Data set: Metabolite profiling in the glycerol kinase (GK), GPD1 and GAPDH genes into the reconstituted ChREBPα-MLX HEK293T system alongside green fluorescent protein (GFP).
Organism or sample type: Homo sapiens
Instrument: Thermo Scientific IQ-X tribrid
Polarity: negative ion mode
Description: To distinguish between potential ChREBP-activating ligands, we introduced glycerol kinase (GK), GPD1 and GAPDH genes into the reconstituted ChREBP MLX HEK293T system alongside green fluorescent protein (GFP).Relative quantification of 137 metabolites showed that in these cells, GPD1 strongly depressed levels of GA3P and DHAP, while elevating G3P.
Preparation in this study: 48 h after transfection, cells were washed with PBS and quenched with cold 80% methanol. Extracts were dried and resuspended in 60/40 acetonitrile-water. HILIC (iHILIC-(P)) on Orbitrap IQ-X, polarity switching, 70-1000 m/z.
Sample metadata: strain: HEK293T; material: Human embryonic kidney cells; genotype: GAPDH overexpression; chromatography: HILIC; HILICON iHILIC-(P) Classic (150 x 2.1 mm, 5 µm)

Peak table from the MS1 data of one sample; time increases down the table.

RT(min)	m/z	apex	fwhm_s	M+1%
5.81	237.024	1.4e5	14	-
5.81	236.028	3.7e4	13	-
5.81	432.162	3.4e4	9	20
5.81	352.088	3.1e4	13	-
5.81	256.035	2.7e4	14	-
5.81	219.014	2.1e4	13	-
5.81	257.031	1.9e4	16	-
5.81	193.017	1.7e4	16	-
5.83	151.061	1.4e5	11	6
5.83	171.066	3.3e4	16	-
5.86	226.083	5.3e4	9	-
5.86	142.973	2.1e4	16	-
5.86	140.976	2.0e4	16	-
5.86	70.946	1.8e4	17	-
5.86	87.973	1.4e4	17	-
5.88	116.072	1.9e5	5	-
5.88	311.115	1.8e5	9	12
5.88	254.038	1.5e5	16	-
5.88	274.104	1.5e5	8	10
5.88	292.104	8.6e4	9	11
5.88	310.119	4.7e4	11	-
5.88	415.089	4.5e4	12	17
5.88	165.019	3.3e4	11	-
5.88	187.045	3.1e4	11	-
5.88	187.047	2.2e4	11	-
5.88	202.119	1.7e4	11	-
5.88	152.999	1.6e4	9	-
5.88	213.034	1.4e4	11	-
5.91	228.010	5.9e4	17	-
5.91	177.057	4.7e4	9	-
5.91	152.048	3.8e4	6	-
5.91	217.108	2.9e4	8	-
5.91	230.007	2.3e4	17	-
5.91	414.092	2.1e4	12	-
5.91	493.066	1.9e4	12	-
5.91	249.078	1.3e4	5	-
5.94	216.099	1.1e5	14	7
5.94	332.016	6.8e4	14	-
5.94	185.022	4.9e4	12	-
5.94	187.061	4.1e4	8	-
5.94	450.172	3.9e4	8	-
5.94	259.059	3.1e4	12	-
5.94	276.126	3.0e4	8	-
5.94	143.071	2.7e4	8	-
5.94	265.015	2.5e4	6	-
5.94	356.146	2.3e4	6	-
5.94	224.093	2.2e4	8	-
5.94	340.998	2.0e4	8	-
5.94	410.989	1.8e4	14	-
5.94	548.202	1.8e4	6	-
5.94	254.103	1.7e4	11	-
5.94	220.082	1.7e4	14	-
5.94	178.018	1.6e4	22	-
5.94	255.110	1.5e4	14	-
5.94	315.001	1.3e4	15	-
5.96	404.167	3.9e4	18	17
5.96	315.131	3.8e4	8	-
5.96	319.097	3.2e4	9	-
5.96	212.928	2.7e4	12	-
5.96	214.049	2.2e4	20	-
5.96	440.144	1.9e4	14	-
5.96	413.204	1.8e4	9	-
5.96	229.108	1.8e4	20	-
5.96	199.054	1.7e4	6	-
5.96	187.019	1.7e4	11	-
5.96	265.073	1.5e4	11	-
5.96	228.088	1.4e4	9	-
5.99	286.912	1.8e5	34	-
5.99	293.114	1.5e5	6	13
5.99	232.924	1.2e5	34	-
5.99	288.909	7.6e4	48	-
5.99	268.901	6.4e4	9	-
5.99	312.908	5.4e4	9	27
5.99	502.215	4.7e4	9	26
5.99	265.093	4.6e4	8	-
5.99	249.055	4.5e4	8	-
5.99	336.898	3.6e4	8	-
5.99	303.120	3.6e4	11	-
5.99	287.911	2.9e4	12	-
5.99	270.898	2.9e4	11	-
5.99	277.086	2.4e4	11	-
5.99	362.103	2.3e4	6	-
5.99	364.889	1.8e4	29	-
5.99	234.931	1.8e4	11	-
5.99	233.924	1.8e4	34	-
5.99	263.055	1.7e4	6	-
5.99	311.912	1.6e4	8	-
5.99	209.994	1.4e4	6	-
5.99	346.878	1.4e4	6	-
5.99	208.943	1.4e4	12	-
5.99	260.060	1.3e4	6	-
6.01	116.074	5.4e4	11	-
6.01	78.986	4.9e4	6	-
6.01	216.010	4.1e4	8	-
6.01	114.002	2.7e4	22	-
6.01	340.033	2.4e4	6	-
6.01	218.007	1.9e4	6	-
6.01	286.970	1.8e4	6	-
6.01	418.011	1.8e4	6	-
6.01	349.125	1.5e4	8	-
